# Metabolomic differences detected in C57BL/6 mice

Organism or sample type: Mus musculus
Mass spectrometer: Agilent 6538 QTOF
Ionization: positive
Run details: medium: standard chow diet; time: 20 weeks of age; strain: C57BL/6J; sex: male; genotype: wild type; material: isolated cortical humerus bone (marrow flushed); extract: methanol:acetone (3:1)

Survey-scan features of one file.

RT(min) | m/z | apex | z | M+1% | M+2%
4.79 | 834.488 | 1.9e3 | - | - | -
4.79 | 558.342 | 1.6e3 | - | - | -
4.79 | 509.252 | 1.6e3 | - | - | -
4.79 | 479.744 | 1.4e3 | - | - | -
4.79 | 852.482 | 1.4e3 | - | - | -
4.79 | 798.527 | 1.3e3 | - | - | -
4.79 | 893.450 | 1.1e3 | 1 | 91 | -
4.82 | 786.494 | 8.3e3 | 1 | 45 | -
4.82 | 453.164 | 3.6e3 | - | - | -
4.82 | 767.532 | 3.4e3 | - | - | -
4.82 | 157.105 | 3.0e3 | - | - | -
4.82 | 287.932 | 2.7e3 | - | - | -
4.82 | 751.536 | 2.5e3 | - | - | -
4.82 | 161.101 | 1.8e3 | - | - | -
4.82 | 754.561 | 1.5e3 | - | - | -
4.82 | 716.944 | 1.5e3 | - | - | -
4.82 | 289.930 | 1.5e3 | - | - | -
4.82 | 314.952 | 1.4e3 | - | - | -
4.82 | 724.946 | 1.4e3 | - | - | -
4.82 | 935.493 | 1.1e3 | - | - | -
4.84 | 460.262 | 7.9e3 | - | - | -
4.84 | 768.544 | 7.7e3 | - | - | -
4.84 | 740.517 | 5.0e3 | - | - | -
4.84 | 477.264 | 3.5e3 | 3 | 55 | -
4.84 | 762.492 | 3.4e3 | 1 | 57 | -
4.84 | 808.473 | 3.3e3 | - | - | -
4.84 | 725.396 | 3.2e3 | - | - | -
4.84 | 305.148 | 2.8e3 | - | - | -
4.84 | 727.927 | 2.6e3 | - | - | -
4.84 | 483.354 | 2.5e3 | - | - | -
4.84 | 222.107 | 1.5e3 | - | - | -
4.84 | 828.482 | 1.4e3 | - | - | -
4.86 | 472.278 | 8.5e3 | - | - | -
4.86 | 812.513 | 7.1e3 | 1 | 49 | -
4.86 | 712.388 | 5.3e3 | 2 | 80 | -
4.86 | 701.928 | 4.8e3 | 2 | 68 | -
4.86 | 415.201 | 4.3e3 | - | - | -
4.86 | 229.976 | 3.6e3 | - | - | -
4.86 | 217.103 | 3.3e3 | - | - | -
4.86 | 726.530 | 2.9e3 | 1 | 45 | -
4.86 | 472.610 | 2.9e3 | - | - | -
4.86 | 726.398 | 2.5e3 | - | - | -
4.86 | 774.524 | 2.4e3 | - | - | -
4.86 | 742.525 | 2.3e3 | - | - | -
4.86 | 111.088 | 1.7e3 | - | - | -
4.86 | 641.287 | 1.4e3 | - | - | -
4.86 | 774.998 | 1.3e3 | - | - | -
4.86 | 246.130 | 1.2e3 | - | - | -
4.88 | 707.958 | 8.7e3 | 2 | 80 | -
4.88 | 784.476 | 5.8e3 | 1 | 40 | -
4.88 | 107.070 | 3.2e3 | - | - | -
4.88 | 395.222 | 2.6e3 | - | - | -
4.88 | 691.464 | 2.2e3 | - | - | -
4.88 | 530.343 | 2.0e3 | - | - | -
4.88 | 112.046 | 1.9e3 | - | - | -
4.88 | 470.292 | 1.9e3 | - | - | -
4.88 | 298.977 | 1.8e3 | - | - | -
4.88 | 488.290 | 1.8e3 | - | - | -
4.88 | 700.519 | 1.7e3 | - | - | -
4.88 | 163.125 | 1.5e3 | - | - | -
4.88 | 738.493 | 1.5e3 | - | - | -
4.88 | 119.082 | 1.3e3 | - | - | -
4.88 | 733.389 | 1.2e3 | - | - | -
4.88 | 735.915 | 1.1e3 | - | - | -
4.91 | 720.916 | 3.9e3 | - | - | -
4.91 | 188.088 | 3.2e3 | - | - | -
4.91 | 357.209 | 2.8e3 | - | - | -
4.91 | 144.045 | 2.2e3 | - | - | -
4.91 | 685.432 | 2.0e3 | - | - | -
4.91 | 415.718 | 1.5e3 | - | - | -
4.91 | 165.922 | 1.4e3 | - | - | -
4.91 | 355.043 | 1.1e3 | - | - | -
4.93 | 179.997 | 7.4e3 | - | - | -
4.93 | 118.120 | 7.1e3 | - | - | -
4.93 | 271.960 | 4.0e3 | - | - | -
4.93 | 728.903 | 2.5e3 | - | - | -
4.93 | 744.545 | 2.1e3 | - | - | -
4.93 | 297.811 | 2.0e3 | - | - | -
4.93 | 176.141 | 2.0e3 | - | - | -
4.93 | 717.940 | 1.8e3 | - | - | -
4.93 | 760.477 | 1.6e3 | 2 | 92 | -
4.95 | 137.962 | 5.4e3 | - | - | -
4.95 | 283.833 | 2.4e3 | - | - | -
4.95 | 387.126 | 1.8e3 | - | - | -
4.95 | 731.958 | 1.6e3 | - | - | -
4.98 | 720.421 | 4.2e3 | - | - | -
4.98 | 305.154 | 3.2e3 | - | - | -
4.98 | 131.959 | 1.7e3 | - | - | -
4.98 | 385.171 | 1.2e3 | - | - | -
5.00 | 153.116 | 2.3e3 | - | - | -
5.00 | 766.531 | 1.9e3 | - | - | -
5.00 | 272.793 | 1.7e3 | - | - | -
5.00 | 273.960 | 1.7e3 | - | - | -
5.02 | 256.812 | 4.4e3 | - | - | -
5.02 | 453.157 | 3.5e3 | - | - | -
5.02 | 114.088 | 2.9e3 | - | - | -
5.02 | 281.839 | 2.3e3 | - | - | -
5.02 | 296.289 | 2.1e3 | - | - | -
5.02 | 796.503 | 1.5e3 | - | - | -
5.02 | 282.271 | 1.3e3 | - | - | -
5.02 | 180.899 | 1.2e3 | - | - | -
5.04 | 486.616 | 6.6e3 | 3 | 79 | -
5.04 | 501.255 | 3.4e3 | 2 | 35 | -
5.04 | 882.553 | 1.3e3 | - | - | -
5.04 | 804.493 | 1.1e3 | - | - | -
5.04 | 473.684 | 1.1e3 | - | - | -
5.04 | 274.271 | 1.1e3 | - | - | -
5.07 | 112.891 | 7.8e3 | - | - | -
5.07 | 713.474 | 3.3e3 | 2 | 65 | -
5.07 | 737.954 | 2.5e3 | - | - | -
5.07 | 491.940 | 2.2e3 | - | - | -
5.07 | 357.143 | 2.0e3 | - | - | -
5.07 | 149.110 | 1.9e3 | - | - | -
5.07 | 299.807 | 1.7e3 | - | - | -
5.07 | 399.750 | 1.0e3 | - | - | -
5.09 | 150.012 | 8.6e3 | - | - | -
5.09 | 729.965 | 7.8e3 | 2 | 65 | -
5.09 | 734.406 | 4.3e3 | 2 | 74 | -
5.09 | 723.935 | 3.9e3 | 2 | 86 | -
5.09 | 164.925 | 3.2e3 | - | - | -
5.09 | 829.503 | 2.5e3 | - | - | -
5.09 | 707.440 | 2.2e3 | - | - | -
5.09 | 444.199 | 1.5e3 | - | - | -
5.09 | 457.707 | 1.3e3 | - | - | -
5.09 | 273.954 | 1.1e3 | - | - | -
5.09 | 434.772 | 1.0e3 | - | - | -
5.11 | 849.434 | 7.8e3 | 1 | 50 | 27
5.11 | 856.534 | 5.8e3 | 1 | 45 | 21
5.11 | 742.430 | 2.6e3 | 2 | 88 | -
5.11 | 151.126 | 2.3e3 | - | - | -
5.11 | 272.787 | 2.1e3 | - | - | -
5.11 | 739.959 | 1.9e3 | - | - | -
5.11 | 439.761 | 1.6e3 | - | - | -
5.11 | 868.538 | 1.1e3 | - | - | -
5.13 | 254.816 | 3.5e3 | - | - | -
5.13 | 425.748 | 3.0e3 | 2 | 41 | -
5.13 | 165.985 | 2.7e3 | - | - | -
5.13 | 417.237 | 2.2e3 | - | - | -
5.13 | 448.660 | 1.3e3 | - | - | -
5.13 | 753.969 | 1.3e3 | - | - | -
5.13 | 339.797 | 1.2e3 | - | - | -
5.13 | 372.735 | 1.1e3 | - | - | -
5.13 | 421.332 | 1.0e3 | - | - | -
5.16 | 371.320 | 5.0e3 | - | - | -
5.16 | 268.257 | 2.0e3 | - | - | -
5.16 | 176.141 | 1.8e3 | - | - | -
5.16 | 333.906 | 1.0e3 | - | - | -
5.18 | 176.002 | 4.1e3 | - | - | -
5.18 | 194.112 | 3.2e3 | - | - | -
5.18 | 154.021 | 2.9e3 | - | - | -
5.18 | 393.302 | 2.0e3 | - | - | -
5.18 | 289.900 | 1.5e3 | - | - | -
5.18 | 302.965 | 1.2e3 | - | - | -
5.20 | 768.535 | 1.6e3 | - | - | -
5.20 | 270.792 | 1.6e3 | - | - | -
5.20 | 213.139 | 1.6e3 | - | - | -
5.20 | 576.259 | 1.0e3 | - | - | -
5.22 | 858.513 | 2.1e3 | - | - | -
5.22 | 771.449 | 1.4e3 | - | - | -
5.22 | 552.261 | 1.3e3 | - | - | -
5.25 | 365.273 | 5.5e3 | - | - | -
5.25 | 240.230 | 4.5e3 | - | - | -
5.25 | 254.821 | 4.1e3 | - | - | -
5.25 | 554.282 | 3.5e3 | - | - | -
5.25 | 381.250 | 1.7e3 | - | - | -
5.25 | 401.197 | 1.6e3 | - | - | -
5.25 | 756.416 | 1.5e3 | - | - | -
5.25 | 285.271 | 1.2e3 | - | - | -
5.25 | 809.502 | 1.1e3 | - | - | -
5.27 | 737.964 | 8.4e3 | 1 | 29 | -
5.27 | 530.279 | 4.6e3 | 1 | 51 | -
5.27 | 812.523 | 3.2e3 | 1 | 52 | -
5.27 | 415.208 | 2.1e3 | - | - | -
5.27 | 282.277 | 1.6e3 | - | - | -
5.27 | 508.295 | 1.1e3 | - | - | -
5.29 | 501.294 | 7.7e3 | - | - | -
5.29 | 126.089 | 6.3e3 | - | - | -
5.29 | 836.530 | 5.8e3 | 1 | 56 | -
5.29 | 751.984 | 5.2e3 | 2 | 65 | -
5.29 | 746.453 | 3.2e3 | - | - | -
5.29 | 198.860 | 2.7e3 | - | - | -
5.29 | 506.282 | 1.8e3 | 3 | 119 | -
5.29 | 859.521 | 1.6e3 | 1 | 74 | -
5.29 | 256.255 | 1.5e3 | - | - | -
5.29 | 374.732 | 1.4e3 | - | - | -
5.32 | 764.443 | 2.1e3 | 2 | 67 | -
5.32 | 808.503 | 1.6e3 | - | - | -
5.32 | 338.337 | 1.6e3 | - | - | -
5.32 | 835.515 | 1.3e3 | - | - | -
5.32 | 805.500 | 1.2e3 | - | - | -
5.34 | 461.778 | 3.3e3 | - | - | -
5.34 | 258.812 | 3.0e3 | - | - | -
5.34 | 198.121 | 2.5e3 | - | - | -
5.34 | 810.512 | 1.8e3 | - | - | -
5.34 | 430.692 | 1.2e3 | - | - | -
5.34 | 200.857 | 1.2e3 | - | - | -
5.34 | 349.176 | 1.1e3 | - | - | -
5.34 | 1521.949 | 1.1e3 | - | - | -
5.36 | 447.761 | 4.1e3 | - | - | -
5.36 | 872.532 | 3.5e3 | 1 | 51 | -
5.36 | 893.462 | 3.4e3 | 1 | 53 | 35
5.36 | 900.562 | 3.2e3 | 1 | 69 | -
5.36 | 439.243 | 3.0e3 | 2 | 47 | -
5.36 | 462.272 | 1.8e3 | - | - | -
5.36 | 240.235 | 1.6e3 | - | - | -
5.36 | 282.271 | 1.5e3 | - | - | -
5.36 | 223.878 | 1.5e3 | - | - | -
5.36 | 274.784 | 1.1e3 | - | - | -
5.38 | 812.533 | 2.7e3 | - | - | -
5.38 | 326.732 | 1.5e3 | - | - | -
5.38 | 784.496 | 1.1e3 | - | - | -
5.41 | 788.534 | 2.0e3 | 1 | 58 | -
5.41 | 197.979 | 1.8e3 | - | - | -
5.43 | 199.985 | 1.9e3 | - | - | -
5.43 | 314.773 | 1.4e3 | - | - | -
5.43 | 432.686 | 1.2e3 | - | - | -
5.43 | 161.101 | 1.1e3 | - | - | -
5.43 | 370.737 | 1.1e3 | - | - | -
5.45 | 122.903 | 5.7e3 | - | - | -
5.45 | 475.321 | 4.2e3 | 1 | 36 | -
5.45 | 138.904 | 2.5e3 | - | - | -
5.45 | 153.120 | 1.9e3 | - | - | -
5.45 | 260.948 | 1.9e3 | - | - | -
5.45 | 372.735 | 1.6e3 | - | - | -
5.45 | 415.208 | 1.5e3 | - | - | -
5.45 | 453.335 | 1.5e3 | - | - | -
5.45 | 341.787 | 1.1e3 | - | - | -
5.45 | 840.554 | 1.1e3 | - | - | -
5.47 | 515.969 | 7.1e3 | 3 | 80 | -
5.47 | 759.978 | 5.4e3 | 2 | 73 | -
5.47 | 770.445 | 4.3e3 | 2 | 92 | -
5.47 | 521.625 | 1.4e3 | - | - | -
5.47 | 386.688 | 1.4e3 | - | - | -
5.50 | 130.048 | 6.6e3 | - | - | -
5.50 | 177.019 | 3.9e3 | - | - | -
5.50 | 773.992 | 2.9e3 | 1 | 39 | -
5.50 | 767.966 | 1.5e3 | - | - | -
5.50 | 135.098 | 1.4e3 | - | - | -
5.50 | 245.133 | 1.2e3 | - | - | -
5.50 | 341.794 | 1.2e3 | - | - | -
5.52 | 156.039 | 8.3e3 | - | - | -
5.52 | 196.860 | 2.7e3 | - | - | -
5.52 | 318.908 | 1.7e3 | - | - | -
5.52 | 296.044 | 1.2e3 | - | - | -
5.52 | 192.995 | 1.1e3 | - | - | -
5.52 | 388.681 | 1.0e3 | - | - | -
5.54 | 466.326 | 4.5e3 | 1 | 37 | -
5.54 | 207.010 | 3.6e3 | - | - | -
5.54 | 197.974 | 2.1e3 | - | - | -
5.54 | 788.524 | 1.7e3 | 1 | 48 | -
5.54 | 384.687 | 1.5e3 | - | - | -
5.54 | 263.064 | 1.5e3 | - | - | -
5.54 | 386.271 | 1.4e3 | - | - | -
5.54 | 116.970 | 1.2e3 | - | - | -
5.54 | 444.639 | 1.1e3 | - | - | -
5.54 | 792.543 | 1.0e3 | - | - | -
5.57 | 464.308 | 5.5e3 | - | - | -
5.57 | 165.922 | 1.5e3 | - | - | -
5.57 | 486.287 | 1.2e3 | - | - | -
5.59 | 921.509 | 8.0e3 | 1 | 46 | 16
5.59 | 469.772 | 6.4e3 | - | - | -
5.59 | 460.270 | 6.1e3 | - | - | -
5.59 | 483.790 | 4.9e3 | - | - | -
5.59 | 937.483 | 3.3e3 | 1 | 38 | -
5.59 | 916.553 | 2.2e3 | 1 | 57 | -
5.59 | 361.269 | 2.2e3 | - | - | -
5.59 | 116.106 | 1.9e3 | - | - | -
5.59 | 944.590 | 1.8e3 | 1 | 70 | -
5.59 | 462.286 | 1.8e3 | - | - | -
5.59 | 112.050 | 1.6e3 | - | - | -
5.59 | 586.220 | 1.6e3 | - | - | -
5.59 | 320.905 | 1.3e3 | - | - | -
5.59 | 110.912 | 1.2e3 | - | - | -
5.59 | 453.164 | 1.2e3 | - | - | -
5.61 | 570.247 | 5.8e3 | 1 | 37 | -
5.61 | 385.267 | 5.7e3 | - | - | -
5.61 | 461.270 | 4.4e3 | - | - | -
5.61 | 549.274 | 4.2e3 | - | - | -
5.61 | 530.319 | 2.5e3 | - | - | -
5.61 | 140.899 | 1.5e3 | - | - | -
5.63 | 524.265 | 5.0e3 | - | - | -
5.63 | 256.818 | 4.8e3 | - | - | -
5.63 | 176.141 | 1.8e3 | - | - | -
5.63 | 307.028 | 1.6e3 | - | - | -
5.63 | 337.270 | 1.5e3 | - | - | -
5.66 | 530.639 | 6.0e3 | 3 | 98 | -
5.66 | 781.995 | 2.6e3 | 1 | 75 | -
5.66 | 628.206 | 2.2e3 | - | - | -
5.66 | 546.246 | 2.0e3 | - | - | -
5.66 | 796.503 | 1.7e3 | - | - | -
5.66 | 386.681 | 1.4e3 | - | - | -
5.66 | 240.095 | 1.3e3 | - | - | -
5.66 | 213.144 | 1.3e3 | - | - | -
5.68 | 781.985 | 4.2e3 | 1 | 46 | -
5.68 | 254.816 | 3.8e3 | - | - | -
5.68 | 792.455 | 3.0e3 | - | - | -
5.68 | 528.990 | 1.9e3 | - | - | -
5.68 | 341.299 | 1.7e3 | - | - | -
5.68 | 256.261 | 1.6e3 | - | - | -
5.68 | 567.294 | 1.4e3 | - | - | -
5.68 | 310.303 | 1.3e3 | - | - | -
5.70 | 500.267 | 3.3e3 | 1 | 33 | -
5.70 | 116.102 | 2.1e3 | - | - | -
5.70 | 211.993 | 1.9e3 | - | - | -
5.70 | 262.946 | 1.5e3 | - | - | -
5.70 | 522.245 | 1.5e3 | - | - | -
5.70 | 139.918 | 1.2e3 | - | - | -
5.70 | 538.229 | 1.2e3 | - | - | -
5.70 | 268.770 | 1.1e3 | - | - | -
5.70 | 444.646 | 1.0e3 | - | - | -
5.72 | 478.282 | 8.2e3 | 1 | 31 | -
5.72 | 272.787 | 1.3e3 | - | - | -
5.72 | 316.769 | 1.1e3 | - | - | -
5.72 | 536.302 | 1.1e3 | - | - | -
5.75 | 305.148 | 2.4e3 | - | - | -
5.75 | 498.247 | 2.3e3 | - | - | -
5.75 | 933.532 | 2.0e3 | - | - | -
5.75 | 313.269 | 1.7e3 | - | - | -
5.75 | 271.978 | 1.7e3 | - | - | -
5.75 | 430.692 | 1.6e3 | - | - | -
5.75 | 651.526 | 1.5e3 | 1 | 40 | -
5.75 | 625.506 | 1.2e3 | - | - | -
5.75 | 386.688 | 1.1e3 | - | - | -
5.77 | 476.269 | 5.4e3 | 1 | 30 | -
5.77 | 449.146 | 5.0e3 | - | - | -
5.77 | 887.548 | 2.5e3 | 1 | 66 | -
5.77 | 104.954 | 2.4e3 | - | - | -
5.77 | 931.516 | 2.2e3 | 1 | 64 | -
5.77 | 213.139 | 1.2e3 | - | - | -
5.77 | 399.750 | 1.1e3 | - | - | -
5.77 | 160.943 | 1.1e3 | - | - | -
5.77 | 411.707 | 1.1e3 | - | - | -
5.79 | 909.534 | 7.2e3 | - | - | -
5.79 | 627.526 | 5.1e3 | 1 | 54 | 20
5.79 | 911.545 | 2.0e3 | 1 | 61 | -
5.79 | 943.470 | 1.5e3 | - | - | -
5.79 | 907.521 | 1.3e3 | 1 | 65 | -
5.79 | 161.106 | 1.0e3 | - | - | -
5.79 | 112.046 | 1.0e3 | - | - | -
5.82 | 138.904 | 2.6e3 | - | - | -
5.82 | 158.066 | 2.0e3 | - | - | -
5.82 | 502.603 | 1.4e3 | - | - | -
5.82 | 328.727 | 1.4e3 | - | - | -
5.82 | 925.505 | 1.2e3 | - | - | -
5.82 | 324.729 | 1.1e3 | - | - | -
5.84 | 491.786 | 6.6e3 | 2 | 47 | -
5.84 | 449.138 | 6.6e3 | - | - | -
5.84 | 502.253 | 5.5e3 | 2 | 56 | -
5.84 | 965.539 | 3.8e3 | 1 | 58 | -
5.84 | 506.306 | 2.7e3 | - | - | -
5.84 | 153.116 | 1.8e3 | - | - | -
5.84 | 326.732 | 1.6e3 | - | - | -
5.86 | 495.262 | 6.9e3 | - | - | -
5.86 | 118.120 | 5.0e3 | - | - | -
5.86 | 493.105 | 3.8e3 | - | - | -
5.86 | 112.891 | 2.8e3 | - | - | -
5.86 | 326.725 | 1.8e3 | - | - | -
5.86 | 127.971 | 1.7e3 | - | - | -
5.86 | 289.119 | 1.6e3 | - | - | -
5.86 | 450.149 | 1.5e3 | - | - | -
5.86 | 523.247 | 1.4e3 | - | - | -
5.86 | 442.647 | 1.2e3 | - | - | -
5.88 | 545.320 | 8.6e3 | 3 | 75 | -
5.88 | 471.122 | 6.3e3 | 1 | 23 | -
5.88 | 900.537 | 4.7e3 | 1 | 61 | -
5.88 | 806.477 | 4.7e3 | 2 | 102 | -
5.88 | 440.308 | 2.5e3 | - | - | -
5.88 | 587.112 | 2.4e3 | - | - | -
5.88 | 466.326 | 1.3e3 | - | - | -
5.88 | 804.503 | 1.3e3 | - | - | -
5.88 | 393.081 | 1.0e3 | - | - | -
5.91 | 151.121 | 1.9e3 | - | - | -
5.91 | 550.318 | 1.9e3 | - | - | -
5.91 | 451.153 | 1.9e3 | - | - | -
5.91 | 310.016 | 1.4e3 | - | - | -
5.93 | 876.536 | 2.9e3 | 1 | 52 | -
5.95 | 125.964 | 2.9e3 | - | - | -
5.95 | 116.102 | 2.4e3 | - | - | -
5.95 | 589.305 | 2.2e3 | 2 | 66 | -
5.95 | 473.140 | 1.5e3 | - | - | -
5.95 | 813.544 | 1.2e3 | - | - | -
5.95 | 934.504 | 1.1e3 | - | - | -
5.97 | 790.566 | 8.1e3 | - | - | -
5.97 | 444.749 | 2.8e3 | - | - | -
5.97 | 445.762 | 2.8e3 | - | - | -
5.97 | 386.169 | 2.1e3 | - | - | -
5.97 | 254.821 | 1.9e3 | - | - | -
5.97 | 868.519 | 1.7e3 | 1 | 59 | 87
5.97 | 984.432 | 1.5e3 | - | - | -
6.00 | 506.353 | 7.1e3 | 1 | 29 | -
6.00 | 502.323 | 5.4e3 | 1 | 43 | -
6.00 | 818.591 | 5.4e3 | 1 | 45 | -
6.00 | 910.499 | 3.8e3 | 1 | 63 | 78
6.00 | 814.556 | 2.6e3 | 1 | 69 | -
6.00 | 842.557 | 2.6e3 | - | - | -
6.00 | 443.745 | 2.6e3 | - | - | -
6.00 | 821.579 | 2.6e3 | - | - | -
6.00 | 849.531 | 2.1e3 | - | - | -
6.00 | 924.473 | 2.0e3 | - | - | -
6.00 | 1014.371 | 2.0e3 | - | - | -
